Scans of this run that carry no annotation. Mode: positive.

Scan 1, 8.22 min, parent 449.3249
143.0622:22 177.1635:16 223.0340:16 235.1471:27 301.0802:20 365.0790:20 382.9404:23 391.3413:16 429.1092:16 433.2362:20 434.3768:23 439.0546:20 447.3251:30 449.3183:100

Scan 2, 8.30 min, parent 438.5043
131.0853:11 141.0942:21 161.0975:16 182.2274:22 191.1875:16 203.1291:18 216.9374:15 219.0839:20 223.0248:13 264.0908:20 268.0310:14 315.2763:17 402.3216:18 438.5050:100

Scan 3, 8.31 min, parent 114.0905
86.4410:18 114.0916:100

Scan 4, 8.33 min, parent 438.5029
97.0853:16 137.1318:26 191.1779:23 204.1777:23 209.1563:19 241.2013:14 242.2850:17 247.2106:19 278.1803:14 278.7253:16 391.2069:15 412.9847:16 414.0659:13 438.5041:100

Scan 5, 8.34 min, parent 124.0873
85.8957:21 124.0866:100

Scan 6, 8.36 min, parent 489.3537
143.1239:20 148.1199:21 233.1158:54 233.1416:20 234.1309:20 250.2130:22 267.2685:21 361.1962:24 361.7982:22 422.1160:21 469.3318:21 473.3204:26 487.3746:26 489.3571:100

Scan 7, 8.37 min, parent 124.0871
123.0938:19 123.1357:4 123.9658:12 124.0368:7 124.0878:100 124.1085:12

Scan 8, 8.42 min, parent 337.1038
97.1007:29 110.8467:21 123.1134:20 137.1314:23 158.0331:21 175.0117:13 222.1506:19 226.2177:16 237.0433:10 254.2258:18 321.3196:13 322.3125:19 335.1839:11 337.1049:100

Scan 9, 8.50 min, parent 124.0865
87.9397:6 124.0866:100

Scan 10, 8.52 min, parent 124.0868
83.0584:11 124.0867:100

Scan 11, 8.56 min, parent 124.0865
83.0569:10 124.0866:100

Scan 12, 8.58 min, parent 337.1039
151.9449:12 237.0258:15 263.2697:6 263.8904:6 335.1597:14 337.1028:100

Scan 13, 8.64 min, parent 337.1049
139.1446:14 205.1234:11 249.7909:14 295.0251:15 312.0488:23 335.1809:34 337.1041:100

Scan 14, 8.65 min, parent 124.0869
83.0586:10 124.0882:100

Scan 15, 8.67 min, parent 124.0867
119.1923:10 124.0870:100

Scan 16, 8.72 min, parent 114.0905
113.1081:18 114.0922:100

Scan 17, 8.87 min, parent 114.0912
113.0979:15 114.0903:100 114.1082:20

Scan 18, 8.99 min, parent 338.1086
125.0192:21 228.0823:14 296.3233:23 319.2100:26 319.2349:28 320.0681:19 336.2139:16 338.1061:100

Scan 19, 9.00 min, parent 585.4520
80.9452:21 83.0878:22 115.1108:27 119.0837:23 175.1304:21 237.1790:28 251.8160:26 284.8059:21 405.3111:21 411.3612:100 429.2821:27 531.8368:23 582.3918:44 583.3823:23

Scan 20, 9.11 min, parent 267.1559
97.0635:27 185.0986:18 209.1183:23 221.1634:18 249.1489:27 251.2058:22 267.1542:100

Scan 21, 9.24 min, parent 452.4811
90.8942:5 90.9778:5 101.0713:6 182.0497:6 186.2194:9 200.1987:6 228.2301:10 241.2690:5 256.2656:9 287.0076:5 341.3670:6 422.9465:4 441.8243:4 452.4815:100

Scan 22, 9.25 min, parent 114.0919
113.0826:25 114.0291:15 114.0909:100 114.1504:11

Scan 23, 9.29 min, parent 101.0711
100.0749:17 101.0515:23 101.0708:100 101.1015:12

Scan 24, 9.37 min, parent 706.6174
101.0572:25 101.1193:21 115.0702:25 117.0935:21 177.1060:25 233.1808:25 255.2330:100 263.1106:22 283.1575:21 283.2620:81 370.7542:33 375.1500:23 703.4895:27 706.6157:82

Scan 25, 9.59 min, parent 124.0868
123.0427:4 123.0830:9 123.9655:10 123.9900:9 124.0055:7 124.0362:9 124.0874:100

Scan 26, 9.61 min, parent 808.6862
177.1154:20 255.2320:100 256.2322:21 267.2420:16 269.2474:68 271.2515:16 283.2622:19 299.2643:18 445.2674:15 554.3522:19 767.7616:16 768.2760:17 805.6147:16 808.6805:28

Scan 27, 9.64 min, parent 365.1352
158.0107:14 159.1141:27 162.9045:20 163.0799:16 184.8928:16 197.0051:15 198.8599:14 217.1893:19 249.1459:14 362.2411:15 363.0873:20 363.1969:15 363.2500:16 365.1345:100

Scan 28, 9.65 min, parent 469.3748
95.0842:27 101.0572:21 162.9019:16 173.1517:22 173.1988:22 265.1432:18 267.1542:11 282.8158:22 287.1789:27 393.7668:14 466.5053:12 467.3574:37 467.5091:18 469.3726:100

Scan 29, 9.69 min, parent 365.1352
125.1370:32 196.8655:12 200.8279:10 248.1318:18 363.1364:33 363.2275:21 363.3224:15 365.1336:100

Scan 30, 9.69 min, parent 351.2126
115.0992:43 131.9736:43 219.1013:39 279.1840:48 282.0764:48 293.1331:56 304.2566:48 333.2040:24 335.2538:33 349.1824:52 349.2122:59 351.2157:100

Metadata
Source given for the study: Homo sapiens
Mass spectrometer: maXis
Sample: material: shirt swab; time: Week 9; method: reverse phase C18, positive ESI, Maxis Impact II
Study: Lululemon clothes study
